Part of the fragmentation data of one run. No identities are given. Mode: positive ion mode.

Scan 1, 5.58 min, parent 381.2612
113.0173[1%]; 129.0515[1%]; 171.0630[28%]; 172.0664[1%]; 173.0786[6%]; 213.7629[1%]; 240.9110[1%]; 257.8581[1%]; 358.2037[1%]; 381.2619[100%]

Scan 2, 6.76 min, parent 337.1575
72.9374[5%]; 251.0733[6%]; 253.0891[13%]; 255.1052[5%]; 271.0993[23%]; 273.1148[65%]; 291.1254[100%]; 296.1314[13%]; 309.1358[9%]; 314.1415[13%]

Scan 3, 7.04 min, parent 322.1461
70.9584[11%]; 72.9375[12%]; 90.9479[8%]; 151.0212[23%]; 215.0375[29%]; 276.8516[8%]; 279.1048[10%]; 281.1209[22%]; 299.1294[100%]; 300.1368[7%]

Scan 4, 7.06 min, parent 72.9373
55.0548[1%]; 55.9349[16%]; 56.0501[4%]; 59.5217[1%]; 71.0293[1%]; 72.9374[100%]

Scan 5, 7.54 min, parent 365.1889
72.9377[5%]; 279.1043[18%]; 281.1196[23%]; 283.1350[14%]; 297.1154[6%]; 299.1299[16%]; 301.1457[100%]; 302.1493[11%]; 319.1567[51%]; 324.1628[6%]

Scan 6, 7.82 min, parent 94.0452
53.0392[5%]; 53.9980[16%]; 54.0342[2%]; 62.0242[3%]; 67.0546[6%]; 71.0294[100%]; 79.9641[2%]; 80.0347[13%]; 91.0540[2%]

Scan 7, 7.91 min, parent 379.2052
126.8449[7%]; 168.0047[7%]; 293.1208[11%]; 295.1366[28%]; 297.1483[8%]; 298.1136[7%]; 313.1455[10%]; 315.1612[100%]; 316.1651[8%]; 333.1721[52%]

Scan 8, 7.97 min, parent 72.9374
55.0548[4%]; 55.9349[14%]; 56.0500[10%]; 59.5216[1%]; 72.9375[100%]

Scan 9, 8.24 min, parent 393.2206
72.9375[3%]; 307.1351[20%]; 309.1512[30%]; 311.1660[31%]; 327.1618[13%]; 329.1777[100%]; 329.2171[4%]; 330.1803[11%]; 347.1885[37%]; 352.1974[6%]

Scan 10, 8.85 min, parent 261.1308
58.0658[4%]; 189.0919[4%]; 202.0980[4%]; 261.1319[100%]

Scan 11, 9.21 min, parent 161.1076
72.9374[39%]; 90.9477[13%]; 105.0338[18%]; 113.9638[100%]; 121.0764[4%]; 122.0713[18%]; 123.0792[15%]; 131.9745[46%]; 136.0871[5%]; 154.9905[4%]

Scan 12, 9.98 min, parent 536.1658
73.0471[12%]; 91.0575[23%]; 149.0450[17%]; 167.0556[45%]; 239.0954[10%]; 281.0511[12%]; 299.0615[100%]; 300.0623[12%]; 344.9768[14%]; 415.0377[7%]

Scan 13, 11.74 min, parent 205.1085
72.9374[7%]; 90.9477[3%]; 113.9638[100%]; 131.9743[38%]; 154.9902[8%]; 163.0982[8%]; 164.0811[5%]; 164.0935[3%]; 177.1142[2%]; 205.1092[18%]

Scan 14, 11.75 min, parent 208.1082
117.9597[20%]; 125.0822[19%]; 148.0868[19%]; 149.0711[100%]; 150.0662[48%]; 165.1138[18%]; 166.0974[53%]; 167.0931[32%]; 190.0976[39%]; 208.1068[51%]

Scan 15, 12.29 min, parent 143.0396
72.9374[9%]; 78.9972[6%]; 79.0181[6%]; 83.9300[6%]; 84.9599[25%]; 97.0077[22%]; 102.0131[9%]; 113.9638[7%]; 118.9677[10%]; 120.0237[100%]

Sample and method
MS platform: Q Exactive
Run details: method: C18 reversed-phase UHPLC, Q Exactive, LC-MS/MS; material: Sigma chemical standard mixture; run type: standard
Title: ONR - Primary - Standards
Keywords: metabolomics, ONR, SEED, Standards
